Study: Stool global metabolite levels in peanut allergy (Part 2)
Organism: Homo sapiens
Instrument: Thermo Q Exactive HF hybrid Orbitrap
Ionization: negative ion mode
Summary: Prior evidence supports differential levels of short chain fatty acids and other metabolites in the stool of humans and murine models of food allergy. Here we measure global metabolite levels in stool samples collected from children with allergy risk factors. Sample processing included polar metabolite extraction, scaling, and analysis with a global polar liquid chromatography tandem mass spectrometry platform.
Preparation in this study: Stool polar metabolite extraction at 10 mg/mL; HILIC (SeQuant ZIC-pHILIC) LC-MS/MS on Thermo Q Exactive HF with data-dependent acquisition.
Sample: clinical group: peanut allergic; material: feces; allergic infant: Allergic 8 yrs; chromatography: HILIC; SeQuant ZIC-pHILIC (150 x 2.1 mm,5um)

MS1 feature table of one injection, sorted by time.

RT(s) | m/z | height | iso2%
183 | 451.3064 | 1.2e5 | -
183 | 225.6511 | 1.0e5 | -
183 | 270.1837 | 9.6e4 | -
183 | 443.2801 | 9.2e4 | -
183 | 469.3322 | 8.7e4 | -
183 | 220.1120 | 7.5e4 | -
183 | 284.1993 | 7.4e4 | -
183 | 299.1682 | 7.1e4 | -
183 | 274.6881 | 7.0e4 | -
183 | 158.1263 | 6.7e4 | -
183 | 213.0860 | 6.5e4 | -
183 | 209.1366 | 4.8e4 | -
183 | 416.2193 | 4.1e4 | -
183 | 426.2943 | 3.7e4 | -
184 | 215.1649 | 2.1e5 | -
184 | 169.1230 | 1.5e5 | -
184 | 248.6718 | 1.4e5 | -
184 | 523.3640 | 1.3e5 | -
184 | 204.1439 | 1.3e5 | -
184 | 298.1448 | 1.0e5 | -
184 | 247.0828 | 9.8e4 | -
184 | 521.3482 | 8.8e4 | -
184 | 345.2103 | 8.4e4 | -
184 | 281.1759 | 6.9e4 | -
184 | 431.3170 | 6.6e4 | -
184 | 357.2647 | 5.8e4 | -
184 | 349.2018 | 4.8e4 | -
184 | 356.2555 | 4.5e4 | -
184 | 506.3577 | 4.0e4 | -
184 | 235.1339 | 3.7e4 | -
184 | 347.1869 | 3.3e4 | -
186 | 226.6586 | 1.1e5 | -
186 | 223.1173 | 1.1e5 | -
186 | 203.1363 | 1.1e5 | -
186 | 225.0694 | 9.4e4 | -
186 | 497.3484 | 8.3e4 | -
186 | 183.1388 | 7.8e4 | -
186 | 264.1387 | 7.2e4 | -
186 | 181.0882 | 7.0e4 | -
186 | 445.2957 | 6.9e4 | -
186 | 217.0902 | 6.5e4 | -
186 | 262.6883 | 6.4e4 | -
186 | 192.0804 | 5.2e4 | -
186 | 247.1177 | 4.8e4 | -
186 | 225.6057 | 3.9e4 | -
186 | 236.1416 | 3.7e4 | -
187 | 425.2910 | 1.3e5 | -
187 | 551.3047 | 1.0e5 | -
187 | 447.3116 | 9.1e4 | -
187 | 420.2293 | 7.9e4 | -
187 | 661.2870 | 7.5e4 | -
187 | 293.1407 | 6.0e4 | -
187 | 360.1088 | 5.4e4 | -
187 | 589.3029 | 5.2e4 | -
187 | 531.3176 | 4.4e4 | -
187 | 433.3322 | 4.3e4 | -
187 | 217.1172 | 4.3e4 | -
189 | 216.1094 | 1.4e5 | -
189 | 485.3272 | 1.1e5 | -
189 | 87.0442 | 1.1e5 | -
189 | 449.2905 | 9.1e4 | -
189 | 368.1900 | 7.1e4 | -
189 | 335.1865 | 6.0e4 | -
189 | 115.0755 | 5.9e4 | -
189 | 237.6511 | 5.1e4 | -
189 | 101.0235 | 4.4e4 | -
190 | 185.1116 | 2.1e5 | -
190 | 427.2156 | 2.0e5 | -
190 | 165.0404 | 1.1e5 | -
190 | 214.1021 | 9.5e4 | -
190 | 178.0830 | 6.2e4 | -
190 | 165.9787 | 5.7e4 | -
190 | 88.0395 | 4.2e4 | -
192 | 227.0923 | 6.7e4 | -
192 | 181.0884 | 6.6e4 | -
192 | 182.0091 | 5.3e4 | -
192 | 259.1917 | 3.6e4 | -
192 | 319.2278 | 3.3e4 | -
193 | 106.0403 | 1.1e5 | -
193 | 342.2398 | 1.0e5 | -
193 | 375.1849 | 9.5e4 | -
193 | 431.2108 | 7.5e4 | -
193 | 223.1814 | 6.9e4 | -
193 | 366.1741 | 6.3e4 | -
193 | 387.1854 | 6.1e4 | -
193 | 537.3436 | 5.5e4 | -
193 | 317.1509 | 4.7e4 | -
193 | 494.3205 | 4.1e4 | -
193 | 278.1817 | 3.9e4 | -
193 | 85.0284 | 3.6e4 | -
195 | 495.3328 | 2.0e5 | -
195 | 275.1308 | 1.9e5 | -
195 | 210.1133 | 1.8e5 | -
195 | 206.6122 | 1.4e5 | -
195 | 263.1306 | 1.2e5 | -
195 | 238.6596 | 6.5e4 | -
195 | 317.1035 | 3.6e4 | -
197 | 333.1821 | 1.5e5 | -
197 | 452.2781 | 1.4e5 | -
197 | 231.0693 | 1.2e5 | -
197 | 387.1841 | 8.2e4 | -
197 | 461.2906 | 7.7e4 | -
197 | 457.3322 | 6.5e4 | -
197 | 463.2705 | 6.4e4 | -
197 | 154.0994 | 4.6e4 | -
197 | 311.6702 | 4.6e4 | -
197 | 289.1926 | 4.4e4 | -
197 | 259.6643 | 3.5e4 | -
198 | 365.2081 | 1.6e5 | -
198 | 471.3479 | 1.2e5 | -
198 | 187.0067 | 1.2e5 | -
198 | 438.2627 | 1.0e5 | -
198 | 445.1900 | 1.0e5 | -
198 | 214.0936 | 9.1e4 | -
198 | 205.6043 | 8.1e4 | -
198 | 223.1338 | 7.5e4 | -
198 | 191.1361 | 7.0e4 | -
198 | 312.1459 | 6.4e4 | -
198 | 187.5901 | 5.7e4 | -
198 | 450.3309 | 4.7e4 | -
198 | 198.0704 | 4.6e4 | -
198 | 615.3166 | 4.0e4 | -
198 | 297.1248 | 4.0e4 | -
198 | 162.1150 | 3.9e4 | -
200 | 282.1384 | 1.5e5 | -
200 | 214.1082 | 1.4e5 | -
200 | 301.1560 | 1.4e5 | -
200 | 248.0928 | 1.0e5 | -
200 | 212.0963 | 1.0e5 | -
200 | 381.1921 | 8.7e4 | -
200 | 296.2559 | 6.9e4 | -
200 | 211.6352 | 6.6e4 | -
200 | 246.1367 | 5.8e4 | -
200 | 181.1229 | 5.8e4 | -
200 | 223.6366 | 5.5e4 | -
200 | 344.0491 | 5.3e4 | -
200 | 414.2323 | 5.1e4 | -
200 | 383.2806 | 5.1e4 | -
200 | 459.2749 | 4.5e4 | -
200 | 220.0937 | 4.4e4 | -
200 | 224.0614 | 3.7e4 | -
200 | 207.1137 | 3.7e4 | -
201 | 212.1289 | 1.6e5 | -
201 | 200.1288 | 8.9e4 | -
201 | 168.1151 | 8.6e4 | -
201 | 246.0748 | 8.6e4 | -
201 | 237.1243 | 6.0e4 | -
201 | 215.1362 | 5.3e4 | -
203 | 395.1977 | 1.9e5 | -
203 | 312.1770 | 1.8e5 | -
203 | 449.3272 | 1.4e5 | -
203 | 153.0189 | 1.4e5 | -
203 | 448.3066 | 1.2e5 | -
203 | 401.2542 | 1.2e5 | -
203 | 235.1623 | 1.0e5 | -
203 | 231.0514 | 9.9e4 | -
203 | 233.6215 | 9.6e4 | -
203 | 467.2420 | 8.0e4 | -
203 | 343.1216 | 7.0e4 | -
203 | 469.3169 | 6.7e4 | -
203 | 142.6009 | 6.6e4 | -
203 | 291.1607 | 6.0e4 | -
203 | 435.3113 | 5.8e4 | -
203 | 361.1684 | 5.6e4 | -
203 | 101.0600 | 5.3e4 | -
203 | 242.6086 | 5.0e4 | -
203 | 348.1934 | 4.3e4 | -
203 | 159.1022 | 4.3e4 | -
203 | 351.1819 | 4.1e4 | -
203 | 233.1547 | 3.5e4 | -
205 | 209.1015 | 2.1e5 | -
205 | 194.9883 | 2.0e5 | -
205 | 227.0711 | 1.3e5 | -
205 | 301.1444 | 1.2e5 | -
205 | 151.0395 | 1.0e5 | -
205 | 285.2068 | 8.7e4 | -
205 | 205.0883 | 8.0e4 | -
205 | 317.1138 | 7.4e4 | -
205 | 204.5963 | 6.8e4 | -
205 | 373.1691 | 6.8e4 | -
205 | 114.9355 | 5.8e4 | -
205 | 257.1663 | 5.1e4 | -
205 | 140.0711 | 4.5e4 | -
205 | 333.1467 | 3.9e4 | -
205 | 275.0918 | 3.9e4 | -
205 | 329.1970 | 3.6e4 | -
207 | 272.0928 | 2.1e5 | -
207 | 204.0911 | 1.9e5 | -
207 | 220.0978 | 9.2e4 | -
207 | 195.0295 | 8.4e4 | -
207 | 349.2379 | 8.3e4 | -
207 | 349.1771 | 7.3e4 | -
207 | 237.1132 | 7.2e4 | -
207 | 447.2053 | 6.6e4 | -
208 | 263.1401 | 2.0e5 | -
208 | 208.0937 | 1.9e5 | -
208 | 218.0853 | 1.9e5 | -
208 | 211.0244 | 1.7e5 | -
208 | 465.3225 | 1.2e5 | -
208 | 199.0251 | 9.0e4 | -
